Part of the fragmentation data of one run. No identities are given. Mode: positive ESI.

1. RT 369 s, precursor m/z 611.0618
strong (>30%): 102.0592 124.0706 133.0742 177.0953
medium (5-30%): 89.0537 111.0633 113.0499 115.0650 131.0573 134.0778 144.0629 146.0809 155.0849 159.0885 166.0751 168.0907 174.0560 180.0861 188.0872 190.1008 210.0947 221.1179 437.1929
weak (<5%): 117.0814 175.0793 179.1084 251.0587 393.1647

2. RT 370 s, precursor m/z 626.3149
strong (>30%): 102.0588 124.0696 133.0744 144.0638 177.0960
medium (5-30%): 111.0640 113.0499 115.0667 122.0517 131.0563 134.0758 146.0801 155.0847 159.0844 166.0746 168.0893 178.1007 188.0852 210.0958 219.0999 221.1168 232.1091 265.1371 393.1720 437.1920 481.2169 569.2568 613.2841

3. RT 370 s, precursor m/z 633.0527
strong (>30%): 124.0705 133.0741 144.0643 166.0766 177.0956
medium (5-30%): 102.0595 131.0511 134.0788 146.0806 152.0480 155.0860 168.0908 174.0548 175.0766 178.1013 188.0862 199.0755 199.1057 210.0983 212.1143 221.1180 233.0464 254.1189 305.1218 309.1578 481.2191 525.2418 631.5430

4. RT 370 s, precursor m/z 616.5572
strong (>30%): 102.0596 124.0702 133.0736 177.0961
medium (5-30%): 111.0630 117.0802 137.0462 138.0183 144.0633 146.0814 155.0858 159.0841 166.0729 168.0909 174.0588 175.0791 180.0849 188.0869 190.1013 196.0671 219.1018 221.1197 232.1044 262.0972 287.1160 305.1356 437.1975 525.2233

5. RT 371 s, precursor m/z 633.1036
strong (>30%): 102.0648 124.0761 133.0818 177.1055
medium (5-30%): 117.0870 131.0639 134.0832 144.0716 146.0884 155.0925 166.0834 168.0995 175.0867 178.1093 188.0950 210.1075 221.1289 232.1190 393.1926 437.2176
weak (<5%): 111.0692

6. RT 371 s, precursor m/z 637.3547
strong (>30%): 102.0647 124.0766 133.0813 144.0721 177.1055
medium (5-30%): 111.0691 113.0566 117.0870 131.0633 134.0862 137.0582 146.0874 152.0549 155.0935 160.0401 166.0836 168.0993 188.0947 196.0779 210.1065 221.1289 232.1211 287.1310 437.2166 481.2422 525.2656 569.2995 613.3128

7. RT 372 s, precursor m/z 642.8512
strong (>30%): 102.0646 124.0758 133.0811 166.0832 177.1045
medium (5-30%): 111.0692 113.0555 134.0834 144.0714 146.0896 155.0935 168.0997 178.1082 188.0959 190.1091 210.1070 221.1289 232.1195 265.1559 375.1908 393.1923 481.2450
weak (<5%): 131.0636 175.0888 235.7827 291.1609 437.2172 525.2646

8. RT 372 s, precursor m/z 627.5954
strong (>30%): 102.0649 124.0756 133.0811 144.0726 146.0883 177.1053
medium (5-30%): 110.0669 131.0652 155.0908 165.0730 166.0835 168.0999 175.0842 180.0893 188.0955 195.1284 199.1178 210.1082 219.1110 221.1287 232.1168 233.0620 254.1337 291.1584 309.1700 349.1691 463.2313 613.3065

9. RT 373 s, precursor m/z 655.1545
strong (>30%): 102.0713 124.0849 133.0902 146.0981 177.1178
medium (5-30%): 117.0951 131.0738 134.0942 144.0810 155.1040 166.0952 168.1106 175.0998 178.1207 188.1098 190.1250 199.1310 210.1231 221.1455
weak (<5%): 111.0765 115.0799 159.1073 232.1358

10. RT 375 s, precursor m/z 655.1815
strong (>30%): 102.0742 124.0874 133.0937 177.1216
medium (5-30%): 117.0993 131.0766 134.0982 144.0852 146.1018 155.1076 166.1000 168.1159 175.1072 178.1266 188.1110 196.0959 221.1499
weak (<5%): 111.0791 142.0981 350.1947

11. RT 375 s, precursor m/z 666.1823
strong (>30%): 102.0742 124.0882 133.0939 146.1023 177.1223
medium (5-30%): 117.0972 134.0971 144.0852 155.1067 166.0989 168.1156 175.1045 178.1252 188.1125 199.1358 221.1490 232.1474 265.1758
weak (<5%): 103.0760 113.0661 135.1009 159.1093 190.1292 419.2467

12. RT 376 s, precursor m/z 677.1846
strong (>30%): 102.0727 124.0866 133.0922 177.1196
medium (5-30%): 113.0644 117.0959 131.0752 144.0829 146.1009 155.1051 159.1078 166.0964 168.1145 175.1031 188.1103 221.1478
weak (<5%): 134.0930 178.1210 199.1314 265.1759

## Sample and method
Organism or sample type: Homo sapiens
Mass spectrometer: maXis
Study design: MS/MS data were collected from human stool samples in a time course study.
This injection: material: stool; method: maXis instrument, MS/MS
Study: Human Stool Study from Human Stool
Tags: Human, Time Course, Stool
Accession: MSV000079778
